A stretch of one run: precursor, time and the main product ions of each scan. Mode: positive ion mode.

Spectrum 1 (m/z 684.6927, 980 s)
149.0477|32; 167.0573|44; 225.0453|23; 239.0958|70; 264.2723|47; 265.2578|22; 265.2625|24; 265.2772|27; 270.2796|30; 282.2762|46; 282.3110|16; 283.2701|21; 285.0089|30; 292.3022|36; 293.2796|16; 299.0678|19; 300.2895|28; 301.2937|34; 310.3094|100; 328.3200|17; 355.0683|84; 356.0677|22; 359.0259|69; 359.0570|22; 360.0293|29; 361.0275|39; 366.3783|14; 378.3817|15; 429.0921|76; 430.0947|39; 440.2115|18; 496.2520|28; 496.2692|20; 664.4585|18; 666.6441|74; 667.6284|21

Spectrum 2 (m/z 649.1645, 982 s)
81.0697|19; 123.1174|17; 147.1160|19; 153.1081|22; 158.9573|26; 213.1098|21; 233.0515|20; 261.2193|48; 262.2236|33; 265.2093|21; 284.7087|18; 291.8982|22; 296.0741|22; 297.9341|19; 309.2697|18; 335.2335|21; 335.2590|61; 335.2760|27; 337.2776|81; 339.2620|19; 340.1621|21; 344.2087|18; 347.3713|24; 373.1282|33; 383.2404|19; 393.0966|19; 463.3177|17; 466.3773|18; 500.8068|18; 505.2186|18; 512.3005|17; 517.3781|35; 529.3310|19; 579.4410|17; 615.5032|100; 631.4089|17

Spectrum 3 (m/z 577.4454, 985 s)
87.0451|81; 115.0726|32; 137.1061|19; 140.0697|31; 157.1197|56; 159.1216|26; 175.1327|47; 200.1331|22; 203.1242|100; 204.1464|18; 206.8742|19; 215.1615|26; 219.1784|22; 221.1375|18; 221.1533|17; 233.1729|70; 256.1879|18; 261.1736|37; 279.1796|29; 283.2615|31; 284.7062|65; 284.7372|19; 313.7229|30; 313.7657|18; 319.2100|58; 323.2345|17; 325.1411|24; 337.2195|42; 349.2525|23; 359.2019|32; 408.0167|18; 435.2814|38; 435.3002|31; 436.3002|21; 468.3081|18; 493.3472|18

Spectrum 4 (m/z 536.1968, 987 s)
101.0679|10; 149.0440|9; 149.0720|6; 159.0750|6; 167.0539|8; 167.0635|10; 174.0124|5; 225.0392|18; 226.0450|6; 253.1441|6; 261.8817|6; 267.1724|6; 282.2797|15; 283.0168|7; 283.0326|11; 284.0659|5; 297.0781|9; 298.3502|9; 299.0599|100; 300.0611|26; 300.0948|7; 301.0522|7; 301.1005|6; 317.0744|7; 344.9782|11; 357.1438|8; 364.0378|6; 368.0471|11; 412.4287|7; 416.0976|8; 475.2945|8; 492.3706|6; 503.1064|35; 505.1196|15; 519.1401|19; 520.1366|7

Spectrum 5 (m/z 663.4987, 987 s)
87.0440|35; 99.0406|26; 101.0771|22; 111.0428|19; 115.0827|21; 117.0920|33; 140.9488|20; 205.0727|19; 209.1018|19; 233.1614|20; 255.2283|20; 256.1904|21; 299.7256|25; 307.1922|21; 316.7065|20; 321.2303|23; 350.1128|24; 358.9617|20; 363.1703|28; 369.9381|25; 377.2791|22; 383.1398|28; 439.1942|62; 439.2068|42; 440.2018|24; 468.4093|20; 495.2593|74; 495.2793|100; 496.2779|24; 505.3872|24; 506.0913|26; 535.3779|42; 607.3886|76; 607.3939|66; 644.4581|20; 661.4161|29

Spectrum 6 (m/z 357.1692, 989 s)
106.9832|43; 117.0585|55; 118.1359|55; 119.0745|45; 119.0879|77; 133.0921|53; 139.0542|53; 140.0615|57; 145.0935|67; 145.1212|51; 151.0560|61; 155.0672|55; 156.1787|65; 157.0657|41; 165.0753|51; 195.9774|39; 209.1195|55; 235.1619|57; 243.0059|39; 283.1799|63; 285.2049|53; 292.9060|31; 304.1385|47; 311.1760|53; 319.3354|35; 323.1465|53; 327.0548|45; 327.0881|71; 342.0819|49; 355.1353|92; 355.1809|61; 355.2242|69; 355.2488|100; 355.2819|94; 355.3108|33; 357.1729|92

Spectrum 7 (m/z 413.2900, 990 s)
99.0847|37; 117.0718|29; 150.0924|33; 154.0833|45; 155.1283|32; 171.1347|48; 195.2280|35; 198.1543|29; 202.0455|27; 211.0187|29; 246.1132|27; 249.0857|32; 249.2065|29; 272.1548|31; 273.2038|30; 293.2886|31; 295.0872|33; 298.2750|29; 301.1434|100; 302.1448|30; 313.0881|35; 314.0613|33; 317.0063|29; 324.3308|29; 335.1522|29; 354.2900|33; 357.1441|74; 366.3725|85; 369.8174|37; 373.1544|36; 389.9767|29; 394.3816|27; 395.4493|29; 399.2179|27; 411.2947|58; 411.3355|54

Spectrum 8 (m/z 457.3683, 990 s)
86.1077|9; 91.0723|8; 95.0833|8; 101.0602|10; 120.9644|32; 127.1103|10; 144.0683|12; 179.0565|8; 181.0943|9; 197.1557|8; 217.1445|11; 222.8663|8; 233.0772|9; 233.1543|11; 251.1120|13; 254.1363|8; 270.2590|8; 295.3239|8; 303.9757|10; 304.0504|8; 313.1098|11; 314.2811|13; 315.1855|8; 329.1789|8; 345.2144|100; 345.2587|18; 346.2196|9; 352.0863|11; 353.1327|10; 363.2525|12; 363.3079|8; 367.0846|11; 386.2431|9; 404.6562|10; 406.2838|12; 423.2020|8

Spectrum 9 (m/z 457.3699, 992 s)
81.0697|9; 91.0562|9; 121.0623|11; 122.9748|11; 126.0528|12; 152.0284|10; 169.1599|11; 189.8878|9; 209.1180|18; 233.0863|25; 233.0973|27; 237.0224|13; 251.0974|21; 274.1161|10; 284.9154|11; 314.8132|9; 345.1352|10; 345.2188|100; 345.2383|20; 346.2223|16; 363.2357|22; 364.2247|9; 364.3649|13; 370.9841|13; 371.2583|12; 373.1662|10; 375.0790|9; 386.1809|14; 386.2973|11; 389.0854|9; 416.0273|10; 421.3680|10; 439.8454|14; 441.3106|10; 442.3339|12; 457.3731|47

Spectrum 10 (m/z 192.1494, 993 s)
89.0400|6; 89.0501|6; 93.0552|12; 94.0695|8; 103.0552|18; 104.0647|9; 105.0649|34; 105.0711|44; 106.0716|10; 107.0493|26; 107.0624|7; 107.0719|10; 108.9067|14; 115.0532|4; 120.9511|11; 122.0344|4; 123.9681|6; 133.0654|100; 134.0676|26; 135.0438|81; 136.0970|5; 141.9812|6; 147.0992|10; 149.1075|8; 159.0924|4; 160.0524|17; 164.9869|8; 190.1579|9

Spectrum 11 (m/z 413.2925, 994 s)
90.0641|5; 133.1115|5; 135.1165|5; 144.0499|5; 161.1321|6; 183.0918|5; 189.0147|13; 195.0612|7; 204.0371|7; 209.1350|5; 239.1956|7; 255.8744|6; 258.9691|5; 263.1317|5; 287.2068|5; 289.2444|5; 301.1416|100; 301.1797|5; 301.2010|6; 302.1450|24; 309.2805|5; 319.2862|5; 324.3281|5; 324.9984|6; 357.1426|8; 357.1599|5; 358.1586|8; 371.1551|8; 379.0802|5; 391.0839|6; 398.3588|5; 411.3256|18; 411.3415|15

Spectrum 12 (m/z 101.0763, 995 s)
73.6359|39; 84.0448|82; 88.0044|100; 101.0741|94

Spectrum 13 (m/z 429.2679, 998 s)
99.0436|28; 101.0664|42; 105.0712|32; 121.9684|27; 128.0735|30; 129.0542|31; 147.0417|37; 171.0286|27; 173.1391|40; 176.9834|33; 189.0134|31; 189.1207|28; 204.0240|32; 216.0046|39; 217.1581|30; 221.1351|35; 228.1628|33; 245.2255|37; 272.1447|39; 282.3296|33; 283.1894|32; 294.9347|28; 312.1300|31; 314.1020|43; 315.1800|28; 320.1923|30; 345.2433|27; 373.1189|34; 387.2787|34; 388.2917|31; 413.2810|28; 427.1287|32; 427.1585|41; 427.2107|100; 427.2362|70; 427.3217|28

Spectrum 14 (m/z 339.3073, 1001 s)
98.1043|62; 101.0679|62; 114.0930|53; 115.9845|29; 125.1316|51; 158.9611|33; 162.9991|64; 165.0203|62; 171.1367|44; 191.0053|27; 195.1190|29; 201.0936|53; 202.0782|47; 209.8862|49; 227.7514|29; 235.2041|58; 239.1790|62; 256.2688|60; 272.0563|42; 280.0962|64; 291.2342|29; 321.2669|64; 337.1686|100; 337.2687|31; 337.3305|62

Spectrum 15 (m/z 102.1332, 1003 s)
71.3770|23; 71.8485|48; 74.6495|20; 74.9222|20; 83.5082|23; 85.8366|61; 102.1360|100

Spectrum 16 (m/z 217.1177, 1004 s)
119.0662|26; 140.0597|9; 141.0906|15; 144.0774|29; 151.9454|23; 151.9548|18; 157.0264|100; 160.0225|12; 161.0583|30; 168.1063|23; 171.1067|20; 193.1588|9

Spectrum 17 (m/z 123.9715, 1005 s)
77.0412|14; 79.0440|21; 95.0579|16; 95.0654|18; 106.0700|17; 106.1331|6; 107.0704|18; 121.9668|21; 122.0958|100

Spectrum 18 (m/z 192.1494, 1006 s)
79.0533|15; 89.0391|20; 90.0445|5; 103.0527|8; 105.0699|77; 105.0833|19; 106.0727|9; 107.0485|24; 107.0588|6; 108.9061|15; 122.0397|4; 133.0655|100; 134.0660|14; 135.0446|89; 135.0692|6

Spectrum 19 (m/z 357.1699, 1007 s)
88.0763|31; 90.9861|33; 91.0533|25; 93.0685|25; 103.0716|50; 106.1142|22; 106.9991|35; 142.9533|27; 159.9664|23; 182.9613|23; 183.1270|28; 190.9736|26; 195.0420|29; 195.9452|25; 202.9627|35; 210.0991|30; 215.0809|31; 217.1603|32; 221.1283|30; 223.0080|25; 223.0560|22; 229.1350|26; 261.0920|25; 268.2946|26; 268.3297|33; 289.1454|23; 296.2992|60; 297.0548|23; 312.0921|25; 315.2779|36; 339.3185|27; 355.1496|44; 355.1996|60; 355.2680|34; 355.2857|100; 357.1731|58

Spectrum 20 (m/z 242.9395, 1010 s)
90.9771|35; 106.9500|20; 106.9642|25; 107.0894|19; 107.9673|100; 107.9879|28; 116.9675|19; 136.0399|11; 137.0685|16; 137.9552|11; 142.0669|18; 156.0792|19; 160.9126|14; 172.1113|25; 183.1498|22; 184.1207|18; 185.1149|22; 191.0836|17; 199.1252|25; 209.7819|22; 213.0830|26; 213.2036|22; 217.9709|6; 222.0238|8; 226.0819|21; 241.0792|18; 241.1552|17

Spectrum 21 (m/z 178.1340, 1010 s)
90.8693|10; 91.0489|21; 91.0635|20; 91.0898|8; 92.0566|20; 92.1301|11; 94.9624|8; 102.0089|7; 119.0492|100; 120.0806|22; 125.0357|9; 133.8419|8; 139.1770|10

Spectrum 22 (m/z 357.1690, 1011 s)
142.9331|7; 355.1513|100; 355.2264|4

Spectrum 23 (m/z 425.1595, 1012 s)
355.1574|20; 357.1466|100; 357.1799|8; 357.1927|10; 358.1505|24; 359.1436|12; 359.1489|12; 375.1596|14; 375.1792|4

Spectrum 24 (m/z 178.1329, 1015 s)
88.0691|4; 90.0409|5; 91.0536|78; 92.0801|5; 103.0676|6; 107.0719|5; 115.0499|6; 118.0888|14; 119.0497|100; 119.0762|12; 120.0500|14; 121.0656|6; 121.0993|5; 135.0898|5; 136.1184|6; 141.0743|5; 176.1555|4

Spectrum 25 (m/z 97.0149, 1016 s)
84.9299|78; 88.0030|100

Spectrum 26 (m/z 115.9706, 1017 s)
72.9374|22; 73.9291|22; 74.9378|66; 75.9254|45; 75.9353|23; 76.9304|87; 76.9342|57; 79.9202|23; 85.9472|22; 91.0007|27; 92.9489|100; 93.9374|22; 93.9556|39; 93.9685|39; 94.9430|88; 95.0132|24; 96.0321|33; 98.0058|28; 102.9449|24; 104.0178|31; 104.0272|23; 105.0384|99; 107.0197|28; 109.0180|25; 111.0299|22; 112.9515|45; 112.9643|22; 114.0423|49

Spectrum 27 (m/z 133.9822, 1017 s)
74.9382|10; 84.9242|9; 84.9609|10; 88.0059|12; 91.9010|9; 92.9047|38; 93.9344|9; 94.8983|8; 96.0321|12; 96.0396|12; 96.9719|9; 98.0058|24; 98.0300|9; 102.9542|11; 102.9651|11; 103.9554|18; 104.9536|7; 105.0405|100; 105.0869|8; 107.0102|19; 108.0097|27; 110.9203|11; 114.0439|11; 115.9663|17; 116.0735|11; 116.9608|10; 116.9724|10; 117.9357|12; 117.9447|9; 117.9577|65; 117.9729|11; 118.9684|20; 120.9612|12; 121.9656|18; 122.9646|8; 123.9920|10

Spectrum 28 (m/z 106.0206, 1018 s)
72.9374|100; 77.0197|23; 96.0350|71; 97.0187|85; 99.9506|62; 102.9542|58; 104.0210|62

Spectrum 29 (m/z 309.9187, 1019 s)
131.9721|27; 206.8704|31; 211.8797|29; 215.8867|43; 218.8728|76; 219.8745|71; 220.8788|73; 225.8697|28; 226.8896|28; 226.8943|41; 226.8979|24; 226.9620|22; 228.8779|36; 235.8801|30; 236.8763|30; 247.9635|21; 257.8727|23; 257.9002|35; 258.8642|100; 262.8773|20; 265.9062|48; 275.8884|20; 276.8694|78; 276.8939|31; 277.8757|30; 277.9075|20; 278.9020|23; 283.8802|21; 284.8715|40; 284.8973|28; 285.8947|20; 286.8817|53; 286.8973|45; 288.8590|29; 288.8819|38; 288.9051|35

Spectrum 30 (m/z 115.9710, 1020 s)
72.9375|63; 74.9382|28; 90.9437|30; 92.9503|39; 93.9567|46; 94.0131|42; 100.0057|65; 100.9418|49; 102.9494|100; 104.9489|44; 105.0194|56; 105.0367|63; 106.9405|47; 107.9577|28; 111.9416|39; 113.9654|96

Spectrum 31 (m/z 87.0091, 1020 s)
72.9361|68; 72.9453|81; 76.6574|43; 81.2269|30; 81.3194|100; 81.9487|54; 83.7784|30; 84.3131|27

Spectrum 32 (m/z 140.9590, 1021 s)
72.9355|33; 79.9229|9; 83.9310|99; 84.9285|9; 84.9590|17; 84.9778|9; 85.0258|9; 86.0722|9; 87.0121|12; 88.9302|9; 90.9467|11; 97.9664|7; 98.0058|10; 101.9393|19; 101.9501|9; 102.9480|8; 106.0148|11; 107.0197|9; 110.0176|11; 116.0224|12; 117.9613|8; 118.9422|100; 119.9496|57; 120.9517|23; 124.0415|8; 127.9713|8; 128.9586|9; 131.9531|11; 131.9695|12; 133.9719|15; 133.9872|10; 134.9600|8; 136.9508|46

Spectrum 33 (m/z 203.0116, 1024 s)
84.9595|30; 102.9497|34; 113.9656|27; 114.9588|32; 114.9662|21; 115.9482|25; 115.9641|23; 115.9787|35; 119.9716|22; 131.9446|35; 131.9730|45; 132.9643|78; 132.9921|27; 135.0169|22; 136.9482|53; 136.9584|45; 141.9538|42; 142.1217|19; 142.9624|37; 147.0176|37; 147.0259|36; 148.9610|44; 148.9925|30; 149.9929|47; 150.9574|33; 151.9650|35; 155.9686|34; 159.9698|100; 162.9741|30; 165.0380|20; 165.0695|20; 174.9648|19; 176.9850|78; 177.9786|27; 178.9826|36; 189.9701|19

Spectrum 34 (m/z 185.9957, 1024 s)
98.9461|8; 99.9445|9; 104.9567|7; 113.9655|9; 114.9559|11; 114.9657|19; 115.9644|29; 116.9565|20; 116.9732|100; 117.9592|16; 117.9848|12; 118.9667|23; 124.0994|8; 127.9765|7; 131.9725|17; 132.9658|25; 133.9749|26; 134.9635|26; 137.0452|8; 137.9894|7; 139.9529|13; 141.9611|7; 142.9807|8; 146.9656|9; 148.9615|75; 150.9616|32; 150.9808|8; 151.9586|8; 152.9756|8; 158.9574|12; 159.9722|7; 160.9700|16; 161.9690|22; 164.9751|7; 180.8842|8; 181.9771|7

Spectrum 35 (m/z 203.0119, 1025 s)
84.9593|31; 102.9719|22; 105.9591|22; 107.0910|18; 113.9647|69; 114.9563|28; 114.9817|17; 116.9620|16; 117.9616|24; 119.9765|24; 120.9598|32; 131.9800|22; 132.9607|26; 133.9722|30; 136.9516|27; 136.9554|41; 146.9787|26; 148.9761|42; 148.9818|42; 149.9854|38; 150.9563|26; 150.9663|31; 150.9864|17; 155.9779|25; 156.9760|29; 158.9766|16; 159.9682|80; 160.9588|22; 162.9756|19; 164.9722|24; 165.0419|17; 168.9978|29; 176.9862|26; 177.9541|28; 177.9807|100; 178.9536|32

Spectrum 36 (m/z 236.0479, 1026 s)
78.9969|29; 97.0277|13; 102.9481|33; 113.9655|13; 118.9428|19; 125.0039|19; 132.9929|15; 132.9958|26; 132.9992|18; 136.9549|27; 148.9881|21; 153.9551|16; 155.9749|25; 156.9487|12; 158.9726|35; 160.9883|12; 165.0321|11; 165.9937|19; 172.9792|13; 175.0762|13; 176.9859|100; 177.0119|11; 177.9887|23; 180.0719|14; 183.9296|13; 187.9672|21; 193.0294|32; 194.9836|23; 194.9917|24; 195.0026|14; 201.8563|13; 205.0025|13; 219.0299|20; 221.8779|14; 230.8530|13; 231.9521|12

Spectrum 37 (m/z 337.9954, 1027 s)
116.0669|6; 130.9497|6; 131.9853|5; 132.9720|5; 136.9556|5; 198.8549|15; 216.8657|15; 218.8572|10; 218.8680|9; 219.8917|10; 226.8920|13; 227.9039|6; 234.8756|6; 236.8753|13; 243.9685|7; 253.8743|9; 254.8929|17; 262.8765|7; 268.8887|9; 270.8597|7; 271.8353|10; 271.8656|21; 272.8539|100; 273.8484|19; 274.8552|40; 275.9088|10; 276.9084|7; 292.8755|6; 295.8740|9; 295.9336|7; 296.9018|9; 296.9527|7; 298.8660|25; 314.8404|6; 316.8727|6; 316.9054|6

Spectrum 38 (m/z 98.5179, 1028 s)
72.9358|46; 72.9492|10; 87.0045|100; 88.0059|19; 89.0039|19; 90.9490|60; 90.9614|33; 94.9460|12; 96.0088|74; 97.0104|79

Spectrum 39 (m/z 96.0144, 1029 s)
72.9178|29; 72.9400|100; 86.0069|89; 89.9407|71

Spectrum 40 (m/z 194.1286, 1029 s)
79.0563|9; 83.9312|9; 94.8968|10; 95.0490|9; 102.9464|12; 103.0567|8; 103.9476|9; 104.0631|8; 105.0696|23; 106.0761|18; 107.0496|42; 108.9189|10; 116.9559|9; 123.9647|11; 131.9677|10; 132.9508|10; 133.0658|16; 135.0441|100; 136.0456|28; 140.9616|15; 141.1325|10; 143.9525|9; 146.9693|18; 148.9655|9; 150.9658|10; 155.9626|9; 159.9799|9; 166.9768|8; 168.9596|20; 169.9472|11; 169.9911|10; 172.9841|20; 177.0017|10; 184.9659|16; 187.9667|9; 192.1347|8
